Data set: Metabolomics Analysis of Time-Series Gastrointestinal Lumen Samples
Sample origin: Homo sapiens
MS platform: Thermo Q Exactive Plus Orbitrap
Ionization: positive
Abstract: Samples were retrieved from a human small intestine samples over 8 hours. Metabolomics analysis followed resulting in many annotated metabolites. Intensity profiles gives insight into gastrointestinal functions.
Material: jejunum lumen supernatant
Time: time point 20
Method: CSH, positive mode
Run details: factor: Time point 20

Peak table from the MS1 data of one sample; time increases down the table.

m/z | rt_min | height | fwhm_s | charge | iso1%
449.339 | 11.02 | 3.6e5 | 92 | - | -
530.863 | 11.02 | 2.7e5 | 110 | - | -
232.115 | 11.02 | 1.0e5 | 34 | - | -
350.232 | 11.02 | 9.5e4 | 12 | - | -
214.068 | 11.03 | 2.2e5 | 8 | - | -
304.262 | 11.03 | 1.7e5 | 5 | - | -
902.820 | 11.03 | 9.1e4 | 5 | - | -
142.004 | 11.03 | 4.1e5 | 5 | - | -
214.958 | 11.03 | 2.2e5 | 4 | - | -
130.154 | 11.03 | 1.1e5 | 4 | - | -
776.814 | 11.03 | 1.1e5 | 5 | - | -
462.875 | 11.04 | 1.3e5 | 4 | - | -
241.223 | 11.04 | 1.3e5 | 7 | - | -
214.058 | 11.04 | 1.1e5 | 6 | - | -
198.178 | 11.05 | 2.4e5 | 5 | - | -
158.155 | 11.05 | 9.7e4 | 5 | - | -
214.144 | 11.06 | 4.1e5 | 4 | - | -
196.120 | 11.06 | 1.2e5 | 12 | - | -
198.958 | 11.06 | 1.2e5 | 9 | - | -
215.037 | 11.06 | 9.5e4 | 25 | - | -
666.839 | 11.06 | 1.3e5 | 3 | - | -
804.550 | 11.07 | 3.2e5 | 5 | - | -
786.843 | 11.07 | 1.4e5 | 6 | - | -
838.789 | 11.07 | 1.0e5 | 4 | - | -
626.351 | 11.08 | 1.5e5 | 2 | - | -
232.115 | 11.09 | 9.3e4 | 5 | - | -
130.165 | 11.09 | 1.1e5 | 5 | - | -
481.256 | 11.09 | 9.6e4 | 7 | - | -
142.123 | 11.12 | 9.9e4 | 3 | - | -
198.178 | 11.13 | 2.7e5 | 8 | - | -
868.831 | 11.13 | 4.5e5 | 4 | - | -
873.786 | 11.13 | 4.2e5 | 5 | - | -
925.900 | 11.13 | 4.0e5 | 4 | 1 | 63
896.852 | 11.13 | 3.8e5 | 4 | - | -
1265.070 | 11.13 | 3.5e5 | 6 | 1 | 83
910.864 | 11.13 | 1.6e5 | 2 | - | -
140.998 | 11.14 | 1.3e5 | 15 | - | -
214.110 | 11.15 | 3.2e5 | 19 | - | -
297.291 | 11.16 | 2.7e5 | 111 | - | -
130.162 | 11.16 | 2.1e5 | 5 | - | -
214.065 | 11.16 | 1.9e5 | 7 | - | -
122.097 | 11.16 | 1.2e5 | 5 | - | -
149.060 | 11.16 | 9.4e4 | 4 | - | -
938.909 | 11.17 | 1.1e5 | 4 | - | -
196.181 | 11.19 | 1.8e5 | 24 | - | -
159.027 | 11.19 | 1.6e5 | 11 | - | -
506.422 | 11.19 | 1.1e5 | 5 | - | -
215.106 | 11.20 | 1.3e5 | 8 | - | -
214.117 | 11.21 | 1.8e5 | 4 | - | -
214.061 | 11.21 | 1.2e5 | 7 | - | -
198.136 | 11.21 | 1.0e5 | 36 | - | -
214.068 | 11.22 | 2.0e5 | 3 | - | -
321.261 | 11.22 | 1.2e5 | 4 | - | -
608.879 | 11.22 | 5.8e5 | 164 | - | -
469.331 | 11.22 | 1.6e5 | 7 | - | -
381.299 | 11.22 | 1.2e5 | 3 | - | -
353.267 | 11.22 | 1.1e5 | 2 | - | -
352.247 | 11.23 | 1.8e5 | 5 | - | -
196.160 | 11.23 | 1.3e5 | 6 | - | -
431.919 | 11.23 | 1.1e5 | 6 | - | -
187.127 | 11.23 | 8.9e4 | 16 | - | -
214.030 | 11.24 | 5.3e5 | 4 | - | -
161.008 | 11.24 | 1.1e5 | 4 | - | -
414.870 | 11.24 | 1.1e5 | 9 | - | -
213.228 | 11.25 | 1.9e5 | 4 | - | -
422.328 | 11.25 | 1.6e5 | 3 | - | -
922.883 | 11.25 | 1.4e5 | 3 | - | -
852.806 | 11.25 | 5.1e5 | 4 | 1 | 61
936.899 | 11.25 | 1.4e5 | 2 | - | -
401.375 | 11.25 | 1.2e5 | 2 | - | -
142.004 | 11.26 | 4.3e5 | 12 | - | -
880.836 | 11.26 | 2.3e5 | 2 | - | -
546.833 | 11.26 | 1.5e5 | 17 | - | -
160.015 | 11.26 | 1.5e5 | 4 | - | -
466.887 | 11.26 | 1.4e5 | 7 | - | -
923.886 | 11.26 | 1.4e5 | 2 | - | -
448.352 | 11.26 | 1.4e5 | 6 | - | -
384.368 | 11.26 | 1.0e5 | 6 | - | -
344.867 | 11.26 | 9.2e4 | 10 | - | -
873.735 | 11.27 | 2.1e5 | 4 | 1 | 49
166.160 | 11.27 | 9.4e4 | 3 | - | -
394.294 | 11.28 | 1.0e5 | 3 | - | -
167.155 | 11.28 | 1.9e5 | 4 | - | -
490.872 | 11.28 | 1.6e5 | 8 | - | -
214.030 | 11.29 | 4.9e5 | 2 | - | -
214.070 | 11.29 | 3.0e5 | 11 | - | -
218.921 | 11.30 | 2.9e5 | 72 | - | -
228.197 | 11.30 | 1.0e5 | 4 | - | -
430.245 | 11.31 | 2.8e5 | 18 | - | -
804.550 | 11.31 | 2.3e5 | 5 | - | -
220.168 | 11.31 | 1.2e5 | 17 | - | -
334.237 | 11.31 | 1.9e5 | 11 | - | -
702.866 | 11.31 | 1.7e5 | 8 | - | -
718.855 | 11.31 | 1.3e5 | 6 | - | -
318.242 | 11.32 | 4.5e5 | 37 | - | -
258.151 | 11.32 | 2.3e5 | 20 | - | -
304.262 | 11.32 | 1.8e5 | 16 | - | -
151.097 | 11.32 | 1.7e5 | 21 | - | -
802.815 | 11.32 | 1.3e5 | 9 | - | -
844.802 | 11.32 | 1.2e5 | 6 | - | -
